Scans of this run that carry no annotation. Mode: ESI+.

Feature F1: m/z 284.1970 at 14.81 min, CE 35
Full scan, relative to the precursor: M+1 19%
70.0660 / 52; 75.9337 / 46; 76.0657 / 43; 157.0430 / 41; 163.0246 / 41; 170.1778 / 41; 193.1332 / 57; 221.1289 / 54; 239.1395 / 100

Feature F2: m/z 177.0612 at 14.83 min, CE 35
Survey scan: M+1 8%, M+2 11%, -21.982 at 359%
66.9243 / 5; 70.0659 / 8; 75.9711 / 5; 107.8581 / 5; 115.9662 / 4; 116.0713 / 6; 117.9430 / 6; 118.0867 / 10; 148.9588 / 5; 149.0235 / 13; 171.2132 / 5; 177.0613 / 100

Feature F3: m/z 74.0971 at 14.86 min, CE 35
54.3072 / 1; 56.0504 / 2; 57.0707 / 1; 59.6341 / 1; 61.2716 / 1; 61.9676 / 1; 64.4456 / 1; 69.8979 / 1; 70.7202 / 1; 72.0926 / 1; 74.0972 / 100

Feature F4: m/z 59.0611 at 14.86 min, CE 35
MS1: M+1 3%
58.0660 / 1; 59.0612 / 100; 59.0867 / 1

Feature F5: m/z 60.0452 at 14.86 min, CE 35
59.0612 / 100; 60.0452 / 9; 60.0565 / 5; 60.0583 / 1; 60.0646 / 4; 60.0816 / 2

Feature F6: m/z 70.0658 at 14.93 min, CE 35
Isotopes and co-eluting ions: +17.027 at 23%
56.1919 / 1; 61.6469 / 1; 66.8028 / 1; 68.0503 / 3; 70.0659 / 100

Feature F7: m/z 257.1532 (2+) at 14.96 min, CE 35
50.1969 / 2; 57.1549 / 2; 60.0565 / 3; 61.6386 / 2; 68.0102 / 2; 98.0608 / 4; 157.2199 / 2; 169.1338 / 20; 170.1377 / 4; 193.1341 / 5; 196.1168 / 4; 196.1367 / 3; 196.1459 / 3; 197.1287 / 100; 198.1324 / 20; 212.0954 / 46; 239.1395 / 4; 239.1513 / 19; 240.1547 / 6; 257.1508 / 4; 373.0763 / 2; 509.7433 / 2

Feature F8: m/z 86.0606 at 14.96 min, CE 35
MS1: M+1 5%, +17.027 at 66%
68.0502 / 23; 69.0344 / 7; 75.9353 / 2; 86.0607 / 100

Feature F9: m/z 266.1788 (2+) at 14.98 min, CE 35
64.2742 / 15; 66.9468 / 14; 79.3392 / 13; 84.0815 / 83; 100.0763 / 37; 104.1076 / 85; 110.0718 / 24; 114.6076 / 100; 115.1092 / 16; 128.6050 / 15; 129.1026 / 28; 130.0868 / 18; 179.1287 / 17; 197.1289 / 40; 202.1315 / 93; 205.8790 / 14; 205.8884 / 15; 248.1135 / 29; 249.1354 / 22; 304.8619 / 21; 304.8795 / 17; 403.2557 / 40

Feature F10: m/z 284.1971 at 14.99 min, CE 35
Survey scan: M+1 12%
67.9658 / 39; 70.0658 / 33; 75.9276 / 36; 101.0418 / 34; 130.8249 / 32; 193.1340 / 69; 213.1113 / 38; 239.1391 / 100

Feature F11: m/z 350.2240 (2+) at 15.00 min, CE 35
55.1123 / 32; 55.1857 / 30; 57.3310 / 30; 59.4391 / 29; 61.5540 / 32; 61.7709 / 35; 61.7808 / 31; 66.6600 / 29; 66.9128 / 29; 72.0816 / 93; 79.5268 / 28; 84.0814 / 40; 85.7759 / 32; 191.5515 / 29; 225.1665 / 30; 228.1709 / 34; 234.1716 / 46; 291.6847 / 51; 300.6905 / 82; 301.1907 / 39; 350.2247 / 100; 467.3345 / 30

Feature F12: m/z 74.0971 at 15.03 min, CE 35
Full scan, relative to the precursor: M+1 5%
52.2156 / 1; 53.1910 / 1; 54.3615 / 1; 56.0503 / 4; 57.3296 / 1; 57.3766 / 1; 57.4283 / 1; 61.8398 / 1; 61.8930 / 1; 62.0075 / 1; 67.0093 / 1; 70.2497 / 1; 74.0972 / 100

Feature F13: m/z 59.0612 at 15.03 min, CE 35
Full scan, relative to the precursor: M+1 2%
59.0350 / 1; 59.0612 / 100; 59.0866 / 1

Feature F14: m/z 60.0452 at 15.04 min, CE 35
59.0299 / 1; 59.0612 / 100; 59.0869 / 1; 60.0452 / 9; 60.0565 / 5; 60.0583 / 2; 60.0646 / 5; 60.0816 / 1

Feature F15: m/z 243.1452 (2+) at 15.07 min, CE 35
59.7130 / 2; 64.7154 / 2; 70.0659 / 4; 84.0815 / 5; 128.2643 / 2; 129.1023 / 9; 139.0868 / 26; 153.1024 / 10; 167.0818 / 29; 181.0972 / 2; 184.1084 / 3; 198.1237 / 3; 205.8700 / 3; 208.1081 / 3; 209.0923 / 100; 210.0964 / 3; 224.8970 / 6; 226.1189 / 57; 227.1224 / 2; 243.1456 / 63; 304.8619 / 4; 304.8791 / 3

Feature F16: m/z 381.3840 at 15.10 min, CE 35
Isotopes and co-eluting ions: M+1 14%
53.3184 / 89; 55.3109 / 89; 68.2439 / 100; 110.3770 / 79; 112.7556 / 80; 121.3052 / 76; 131.7286 / 85; 138.9085 / 81; 297.2029 / 87; 312.4901 / 82; 340.3177 / 81

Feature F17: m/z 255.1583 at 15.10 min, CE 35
70.0658 / 2; 98.0605 / 3; 112.0872 / 1; 125.0713 / 4; 166.1342 / 4; 167.1181 / 15; 168.1215 / 2; 194.1290 / 30; 195.1131 / 100; 196.1167 / 17; 197.1286 / 2; 212.1398 / 2; 220.1082 / 2; 237.1348 / 6; 238.1382 / 1

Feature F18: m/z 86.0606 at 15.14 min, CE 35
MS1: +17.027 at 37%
61.9275 / 5; 61.9503 / 5; 68.0503 / 27; 69.0342 / 14; 86.0607 / 100

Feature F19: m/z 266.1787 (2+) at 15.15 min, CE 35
61.7782 / 11; 69.6092 / 12; 84.0815 / 79; 86.8092 / 14; 100.0764 / 35; 104.1077 / 24; 110.0717 / 89; 114.6076 / 95; 122.8068 / 11; 128.6053 / 13; 129.1026 / 58; 137.6101 / 20; 197.1289 / 32; 202.1314 / 100; 202.6332 / 28; 207.3365 / 12; 231.1239 / 12; 248.1124 / 22; 249.1348 / 77; 266.1778 / 22; 304.8708 / 21; 403.2552 / 42

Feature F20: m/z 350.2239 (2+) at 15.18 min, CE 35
54.3920 / 14; 61.3613 / 14; 66.4579 / 14; 66.4870 / 17; 72.0815 / 100; 72.2634 / 15; 72.3742 / 13; 84.0813 / 28; 152.0703 / 14; 187.1078 / 17; 208.3264 / 17; 216.6525 / 20; 234.1711 / 35; 256.5871 / 13; 291.6844 / 39; 300.6903 / 48; 315.7179 / 14; 327.2203 / 17; 350.2240 / 77; 356.2667 / 28; 412.7557 / 15; 467.3378 / 17

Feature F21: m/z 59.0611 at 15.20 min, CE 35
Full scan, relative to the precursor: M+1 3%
58.0660 / 1; 59.0358 / 1; 59.0612 / 100; 59.0874 / 1

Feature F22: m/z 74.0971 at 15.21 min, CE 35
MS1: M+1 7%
51.1115 / 1; 56.0504 / 4; 57.0908 / 1; 57.1302 / 1; 57.1384 / 1; 59.1589 / 1; 59.2765 / 1; 59.2833 / 1; 59.2871 / 1; 61.5676 / 1; 61.6443 / 1; 61.7211 / 1; 66.6315 / 1; 69.5204 / 1; 69.5777 / 1; 69.5921 / 1; 69.6417 / 1; 74.0972 / 100

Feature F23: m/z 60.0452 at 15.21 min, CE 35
59.0612 / 100; 60.0452 / 8; 60.0565 / 4; 60.0646 / 4; 60.0816 / 1

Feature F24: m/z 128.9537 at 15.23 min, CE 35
60.9214 / 8; 62.9826 / 8; 73.9113 / 9; 82.0660 / 13; 84.0453 / 15; 84.0815 / 14; 88.1127 / 20; 90.1114 / 10; 105.0473 / 8; 111.0558 / 18; 128.9539 / 100

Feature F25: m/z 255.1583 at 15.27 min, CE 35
70.0660 / 1; 98.0606 / 3; 125.0714 / 4; 166.1340 / 3; 167.1182 / 13; 168.1215 / 2; 194.1291 / 21; 195.1131 / 100; 196.1167 / 20; 197.1290 / 1; 212.1395 / 1; 220.1082 / 2; 237.1348 / 5; 238.1380 / 1

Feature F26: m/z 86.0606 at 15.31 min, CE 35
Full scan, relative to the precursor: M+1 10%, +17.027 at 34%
66.9106 / 10; 68.0502 / 15; 69.0343 / 14; 75.8944 / 10; 82.9445 / 9; 86.0608 / 100

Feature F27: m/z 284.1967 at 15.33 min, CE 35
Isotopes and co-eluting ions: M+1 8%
64.0207 / 32; 91.9667 / 32; 147.1659 / 36; 193.1335 / 40; 217.0948 / 34; 218.8399 / 30; 221.1278 / 34; 239.1397 / 100

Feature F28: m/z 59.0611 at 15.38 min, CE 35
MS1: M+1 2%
59.0352 / 1; 59.0612 / 100; 59.0866 / 1

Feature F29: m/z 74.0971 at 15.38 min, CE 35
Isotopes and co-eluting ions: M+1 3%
53.4166 / 1; 53.9368 / 1; 54.9373 / 1; 56.0503 / 5; 61.6163 / 1; 61.7271 / 1; 61.7362 / 1; 61.8201 / 1; 74.0972 / 100

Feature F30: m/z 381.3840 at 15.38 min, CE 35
52.9313 / 31; 157.8189 / 39; 206.8593 / 32; 362.8417 / 100

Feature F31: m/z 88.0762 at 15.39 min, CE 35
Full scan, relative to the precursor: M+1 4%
70.0659 / 5; 72.0452 / 2; 82.8994 / 1; 88.0763 / 100

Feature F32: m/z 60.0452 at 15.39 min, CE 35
59.0612 / 100; 60.0452 / 9; 60.0564 / 4; 60.0582 / 1; 60.0645 / 4; 60.0816 / 1

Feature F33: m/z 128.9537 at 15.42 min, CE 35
52.0570 / 9; 57.0769 / 9; 61.9146 / 10; 61.9357 / 9; 62.9826 / 16; 81.9733 / 10; 82.0658 / 25; 83.0608 / 9; 84.0451 / 10; 84.0815 / 13; 88.1126 / 28; 111.0558 / 19; 128.9538 / 100

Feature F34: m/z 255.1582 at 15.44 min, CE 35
70.0660 / 1; 98.0607 / 2; 125.0712 / 3; 166.1341 / 2; 167.1181 / 11; 168.1218 / 1; 194.1290 / 17; 195.1130 / 100; 196.1167 / 19; 212.1395 / 1; 237.1349 / 4; 238.1378 / 1

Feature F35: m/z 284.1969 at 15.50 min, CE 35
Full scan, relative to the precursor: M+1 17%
51.9117 / 44; 64.0188 / 54; 66.9585 / 50; 76.0523 / 44; 131.1081 / 45; 147.9627 / 45; 162.9472 / 47; 178.8195 / 43; 194.8828 / 49; 201.1613 / 40; 225.1227 / 45; 239.1395 / 100; 251.8836 / 40; 278.8551 / 41

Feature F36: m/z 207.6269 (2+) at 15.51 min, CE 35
57.2130 / 20; 61.8151 / 21; 66.8209 / 23; 66.9676 / 20; 69.4121 / 19; 77.9913 / 21; 84.0450 / 57; 84.0815 / 48; 96.9723 / 20; 129.1026 / 20; 132.3853 / 19; 143.5977 / 31; 149.0601 / 34; 158.0917 / 20; 166.1428 / 19; 175.1192 / 61; 178.6774 / 19; 199.1141 / 22; 207.6267 / 100; 225.0428 / 40; 232.3217 / 19; 286.1869 / 27

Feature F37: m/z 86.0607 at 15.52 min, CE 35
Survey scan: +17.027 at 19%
52.9580 / 9; 53.0292 / 9; 57.0343 / 10; 68.0252 / 10; 68.0502 / 13; 69.0342 / 22; 69.0708 / 8; 70.0658 / 19; 86.0607 / 100

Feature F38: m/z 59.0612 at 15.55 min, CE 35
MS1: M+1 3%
59.0349 / 1; 59.0612 / 100; 59.0866 / 1

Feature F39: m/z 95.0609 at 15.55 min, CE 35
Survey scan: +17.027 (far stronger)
54.3030 / 3; 61.4976 / 3; 61.5061 / 3; 62.4344 / 3; 66.6259 / 4; 68.0503 / 9; 69.5074 / 4; 69.5555 / 4; 69.6395 / 3; 70.6159 / 3; 75.6816 / 4; 75.7063 / 3; 95.0610 / 100

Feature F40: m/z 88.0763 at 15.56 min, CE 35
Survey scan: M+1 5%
70.0659 / 5; 72.0453 / 1; 75.9306 / 1; 79.0316 / 1; 88.0764 / 100

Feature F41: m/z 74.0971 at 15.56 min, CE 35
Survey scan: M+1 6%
51.2221 / 1; 51.4623 / 1; 53.2214 / 1; 55.2369 / 1; 55.2864 / 1; 56.0503 / 3; 59.0837 / 2; 59.4972 / 1; 61.8522 / 1; 61.9854 / 1; 62.0536 / 1; 62.0730 / 1; 64.1363 / 1; 74.0972 / 100

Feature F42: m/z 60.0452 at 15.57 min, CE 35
59.0612 / 100; 59.0870 / 1; 60.0452 / 9; 60.0565 / 5; 60.0582 / 1; 60.0646 / 5; 60.0816 / 2

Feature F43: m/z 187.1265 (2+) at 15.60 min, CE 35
55.5637 / 22; 59.2320 / 23; 61.5155 / 22; 61.5795 / 25; 61.9794 / 21; 64.1136 / 28; 69.4798 / 22; 70.0659 / 35; 72.6501 / 23; 75.6911 / 21; 83.0862 / 40; 84.0815 / 52; 88.0221 / 100; 130.8344 / 24; 144.0188 / 21; 152.0472 / 26; 175.0597 / 23; 187.1265 / 98; 299.7057 / 23; 304.8727 / 35; 335.0287 / 23; 370.6644 / 23

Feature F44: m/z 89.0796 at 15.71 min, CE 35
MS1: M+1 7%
63.9911 / 4; 70.0659 / 32; 72.0452 / 57; 72.0815 / 32; 89.0797 / 100

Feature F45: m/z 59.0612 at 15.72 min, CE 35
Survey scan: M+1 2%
59.0612 / 100; 59.0869 / 1

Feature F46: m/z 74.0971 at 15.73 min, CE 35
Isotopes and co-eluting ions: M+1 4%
55.8390 / 1; 56.0077 / 1; 56.0503 / 3; 57.1777 / 1; 61.5494 / 1; 61.7096 / 1; 64.1612 / 1; 66.7595 / 1; 69.6359 / 1; 74.0972 / 100

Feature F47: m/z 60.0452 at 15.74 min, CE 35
59.0612 / 100; 60.0452 / 9; 60.0565 / 5; 60.0646 / 4; 60.0816 / 1

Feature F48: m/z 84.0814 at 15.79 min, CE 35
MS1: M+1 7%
55.0551 / 1; 56.0503 / 16; 67.0550 / 2; 82.0658 / 1; 84.0814 / 100

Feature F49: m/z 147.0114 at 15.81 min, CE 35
84.0815 / 100; 85.0847 / 2; 130.0866 / 35

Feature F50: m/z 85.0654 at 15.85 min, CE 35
55.0552 / 10; 56.0503 / 100; 57.0537 / 4; 67.0550 / 9

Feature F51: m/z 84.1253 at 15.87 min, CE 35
55.0551 / 9; 56.0503 / 100; 67.0550 / 11

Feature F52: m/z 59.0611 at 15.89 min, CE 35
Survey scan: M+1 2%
59.0612 / 100; 59.0870 / 1

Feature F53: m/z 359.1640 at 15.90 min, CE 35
90.0919 / 2; 123.0112 / 1; 191.0769 / 41; 212.0953 / 100; 213.0991 / 17; 214.0911 / 3

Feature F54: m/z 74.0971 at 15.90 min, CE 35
51.5136 / 1; 54.9859 / 1; 56.0503 / 5; 60.4832 / 1; 60.5249 / 1; 61.8614 / 1; 61.8831 / 1; 61.9322 / 1; 61.9496 / 1; 61.9551 / 1; 62.0998 / 1; 64.3419 / 1; 67.2118 / 1; 71.2263 / 1; 72.4340 / 1; 74.0972 / 100

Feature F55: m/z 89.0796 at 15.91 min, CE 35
53.9579 / 4; 70.0659 / 31; 72.0452 / 38; 72.0816 / 35; 89.0797 / 100

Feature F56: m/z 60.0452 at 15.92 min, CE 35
59.0348 / 1; 59.0612 / 100; 59.0868 / 1; 60.0452 / 8; 60.0565 / 4; 60.0646 / 4; 60.0816 / 1

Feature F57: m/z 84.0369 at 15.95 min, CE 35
55.0551 / 12; 56.0503 / 100; 67.0550 / 9; 69.0581 / 4; 82.0659 / 4; 84.0367 / 4

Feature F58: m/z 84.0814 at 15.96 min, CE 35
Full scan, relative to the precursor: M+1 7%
55.0551 / 2; 56.0503 / 14; 67.0550 / 2; 69.0582 / 1; 84.0815 / 100

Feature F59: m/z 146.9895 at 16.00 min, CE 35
84.0814 / 100; 85.0848 / 1; 130.0865 / 35

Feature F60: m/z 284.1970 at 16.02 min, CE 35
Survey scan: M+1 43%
64.0925 / 46; 86.0610 / 49; 95.9931 / 48; 174.8900 / 46; 193.1338 / 60; 204.2340 / 87; 204.2438 / 100; 209.0924 / 86; 236.9029 / 43; 239.1392 / 95

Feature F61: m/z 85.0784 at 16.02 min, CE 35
55.0551 / 8; 56.0503 / 100; 57.0536 / 9; 67.0551 / 14

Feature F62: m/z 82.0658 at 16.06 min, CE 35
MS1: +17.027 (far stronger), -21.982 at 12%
51.2665 / 9; 53.1855 / 14; 53.1916 / 9; 53.2222 / 9; 55.0551 / 100; 55.1751 / 10; 57.2763 / 11; 57.3157 / 9; 57.3845 / 8; 61.8071 / 10; 69.5734 / 9; 74.1902 / 9; 76.0369 / 13; 82.0658 / 87

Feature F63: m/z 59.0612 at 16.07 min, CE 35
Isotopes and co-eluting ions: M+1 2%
59.0612 / 100

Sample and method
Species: Bacteroides thetaiotaomicron
Acquired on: Thermo Q-Exactive HF
Time: 24 h
Material: microbial cells
Strain: ATCC 29148
Method: HILIC-HRMS
Treatment: 13C-labelled inulin tracer
Title: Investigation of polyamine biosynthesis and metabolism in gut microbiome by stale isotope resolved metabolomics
